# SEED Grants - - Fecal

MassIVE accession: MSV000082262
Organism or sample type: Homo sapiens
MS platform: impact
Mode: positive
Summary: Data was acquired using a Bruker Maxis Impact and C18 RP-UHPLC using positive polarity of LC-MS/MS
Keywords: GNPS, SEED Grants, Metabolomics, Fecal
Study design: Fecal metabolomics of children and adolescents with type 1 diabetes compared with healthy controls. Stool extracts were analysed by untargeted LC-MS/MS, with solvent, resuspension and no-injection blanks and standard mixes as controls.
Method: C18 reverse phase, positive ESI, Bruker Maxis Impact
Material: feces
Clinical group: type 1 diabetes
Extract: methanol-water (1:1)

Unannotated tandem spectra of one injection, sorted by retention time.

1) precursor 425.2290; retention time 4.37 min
mz,intensity
114.070,15
125.101,4
148.080,3
155.111,3
165.098,5
180.108,7
182.126,3
209.086,12
211.141,3
227.135,9
282.118,4
293.219,5
301.202,17
422.237,3
422.275,3
423.215,12
423.251,12
425.230,100

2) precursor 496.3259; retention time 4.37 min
mz,intensity
114.096,4
161.139,17
180.108,7
255.220,14
256.223,3
353.191,17
354.197,3
380.345,24
381.348,6
398.356,90
399.359,29
400.365,4
416.367,45
417.372,13
493.294,16
494.296,9
494.333,6
496.326,100

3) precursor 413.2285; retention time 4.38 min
mz,intensity
108.084,5
119.090,4
123.048,9
124.118,6
126.095,5
149.101,9
168.108,24
180.110,9
197.084,4
203.136,4
206.161,13
207.147,7
224.175,7
396.290,8
410.272,4
411.214,13
411.250,14
413.229,100

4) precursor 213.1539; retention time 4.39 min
mz,intensity
77.041,7
84.962,6
91.057,5
95.052,15
105.037,100
105.074,4
106.041,9
107.090,7
122.101,4
123.042,4
135.119,4
149.019,4
149.066,52
150.067,6
170.089,4
171.039,7
189.049,5
196.144,4

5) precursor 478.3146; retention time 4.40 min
mz,intensity
142.164,9
180.108,4
184.177,3
261.120,3
286.212,3
304.222,2
380.345,100
381.348,30
382.354,5
398.357,29
399.360,10
475.281,4
475.331,2
476.336,5
478.316,36

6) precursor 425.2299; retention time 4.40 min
mz,intensity
81.072,4
95.088,3
109.105,4
114.070,11
125.100,3
139.117,4
165.098,3
180.109,9
209.087,3
269.185,4
293.224,6
301.199,4
422.240,3
422.274,7
423.213,11
423.248,15
423.280,9
425.229,100

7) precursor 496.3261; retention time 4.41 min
mz,intensity
180.109,6
261.120,100
262.123,12
380.345,14
381.346,2
398.356,6
399.359,3
416.368,3
493.297,6
494.257,3
494.299,6
496.324,9

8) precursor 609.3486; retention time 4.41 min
mz,intensity
124.080,5
164.077,4
180.109,100
181.112,12
182.089,7
287.150,3
303.182,46
304.186,10
317.160,2
482.245,5
484.260,5
609.347,2

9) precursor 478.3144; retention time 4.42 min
mz,intensity
142.164,14
163.082,4
172.140,12
180.109,7
184.177,8
261.120,4
286.211,9
295.155,4
380.345,100
381.348,33
382.356,4
398.357,31
399.361,11
475.286,10
475.343,5
476.286,5
476.338,10
478.316,34

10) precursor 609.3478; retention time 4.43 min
mz,intensity
124.081,5
164.077,3
180.109,100
181.112,11
182.088,7
287.151,3
303.181,46
304.184,9
317.161,3
347.173,2
482.245,3
484.263,4

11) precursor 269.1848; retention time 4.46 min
mz,intensity
67.059,9
79.057,13
81.072,29
91.057,20
93.074,31
95.088,13
105.036,17
105.074,19
107.089,25
109.071,9
119.090,11
131.090,15
133.105,15
159.124,22
249.155,28
252.242,14
267.167,100
269.184,19

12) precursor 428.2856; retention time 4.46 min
mz,intensity
112.080,6
168.106,3
180.108,9
242.131,2
269.116,2
287.130,2
349.183,3
355.220,2
367.196,5
409.277,2
414.352,43
415.352,2
425.229,3
425.268,8
425.315,2
426.269,6
426.305,4
428.286,100

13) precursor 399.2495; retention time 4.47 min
mz,intensity
105.037,12
107.053,13
109.104,7
125.102,7
133.106,10
147.119,7
149.066,47
168.108,31
197.022,8
272.139,10
274.159,10
366.319,14
383.343,8
396.340,26
397.232,27
397.274,10
397.343,20
399.250,100

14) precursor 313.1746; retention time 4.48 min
mz,intensity
95.054,3
95.089,6
105.038,40
107.090,4
109.105,4
112.025,3
121.107,3
145.026,4
149.065,100
150.068,5
158.034,7
210.137,5
212.211,4
215.033,5
256.147,10
268.200,3
270.163,3
313.174,42

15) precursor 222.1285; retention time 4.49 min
mz,intensity
91.057,5
93.074,7
94.068,6
107.090,9
108.086,5
117.075,9
119.077,10
120.084,8
121.095,5
122.102,5
131.007,6
131.078,5
132.086,5
134.101,100
135.107,5
145.094,7
146.102,13
188.151,7

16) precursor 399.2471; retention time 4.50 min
mz,intensity
107.053,31
108.057,3
108.085,18
126.096,4
150.097,16
166.093,4
168.109,100
169.112,10
214.131,3
233.174,4
274.155,16
275.161,3
275.186,9
293.198,13
294.201,2

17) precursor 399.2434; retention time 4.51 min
mz,intensity
107.053,34
108.057,3
108.085,19
109.088,2
126.096,5
150.097,19
166.093,5
168.109,100
169.112,10
214.131,3
233.175,4
274.154,14
275.185,7
293.197,11

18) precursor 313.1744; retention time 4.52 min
mz,intensity
79.056,3
81.073,5
105.037,37
105.073,3
125.064,3
125.102,3
133.108,3
135.122,4
137.103,3
145.107,3
149.066,100
150.070,4
179.008,4
197.021,4
215.030,8
242.081,3
250.185,3
313.175,17

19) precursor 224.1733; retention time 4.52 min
mz,intensity
91.058,5
93.073,5
94.068,7
107.090,7
117.074,12
118.069,6
119.077,10
120.086,7
121.094,4
122.101,6
132.086,5
134.102,100
135.106,6
145.094,6
146.102,11
148.118,4
188.150,6
206.161,5

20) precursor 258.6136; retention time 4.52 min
mz,intensity
77.041,3
95.053,4
105.037,100
106.041,10
107.053,5
133.022,2
160.998,7
163.082,38
164.086,5
179.009,16
197.020,26
198.024,2
211.036,3
215.031,35
216.035,3
224.068,5
233.041,2
242.080,6

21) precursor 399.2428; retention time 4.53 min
mz,intensity
107.053,37
108.057,3
108.085,22
126.096,5
150.097,19
166.093,4
168.108,100
169.112,11
214.131,3
233.173,5
274.155,15
275.186,7
293.198,10
294.201,2

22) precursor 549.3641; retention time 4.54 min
mz,intensity
126.096,2
180.109,4
261.119,3
299.187,49
300.195,100
301.201,53
302.205,8
424.276,56
425.282,32
426.291,40
427.294,11
428.296,2
547.363,3
549.364,77

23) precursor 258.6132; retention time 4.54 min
mz,intensity
77.041,2
95.053,4
105.038,100
106.041,9
107.053,4
123.086,3
160.997,9
163.082,44
164.085,4
179.009,18
197.020,30
198.023,3
215.031,40
216.035,4
224.068,4
229.048,3
233.042,2
242.080,4

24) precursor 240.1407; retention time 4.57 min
mz,intensity
77.042,4
95.053,6
105.037,100
106.041,11
123.049,2
163.082,26
164.086,4

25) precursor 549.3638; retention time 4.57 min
mz,intensity
162.083,3
180.108,3
261.120,5
299.187,49
300.194,100
301.199,25
302.201,3
309.218,3
355.277,3
388.299,11
424.276,15
425.283,24
426.288,11
546.380,2
547.312,5
547.372,6
549.364,36

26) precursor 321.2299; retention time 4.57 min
mz,intensity
83.089,3
126.096,3
136.117,31
137.120,3
160.997,16
178.130,5
179.009,41
196.141,49
197.020,76
197.146,3
198.024,3
215.031,100
216.033,5
233.042,6
261.120,3
261.206,7
295.097,7
313.109,4

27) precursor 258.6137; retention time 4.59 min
mz,intensity
77.041,4
95.053,4
105.038,100
106.041,10
112.995,3
123.085,5
160.998,16
163.082,34
164.086,5
173.057,3
179.009,33
180.012,3
191.067,4
197.020,57
198.024,5
215.031,79
216.035,6
233.043,4

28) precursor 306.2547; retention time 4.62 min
mz,intensity
80.052,19
105.038,8
160.998,3
179.008,8
180.109,3
191.065,4
197.020,12
213.089,3
215.032,17
229.038,2
231.099,6
247.095,4
251.106,3
269.117,11
271.131,3
287.129,11
290.223,3
306.255,100

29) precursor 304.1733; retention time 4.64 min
mz,intensity
80.053,80
105.038,43
160.998,17
179.009,41
180.110,13
191.066,20
197.020,93
209.077,12
213.089,17
215.032,100
231.101,39
243.101,13
247.096,14
251.106,18
269.117,80
270.119,15
287.127,84
295.096,19

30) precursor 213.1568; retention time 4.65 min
mz,intensity
77.041,13
79.058,11
81.073,22
84.963,6
91.058,24
93.074,20
95.052,18
105.037,100
105.074,16
106.042,9
107.090,19
117.073,8
121.106,7
131.090,16
133.109,7
149.066,61
149.137,10
189.051,10
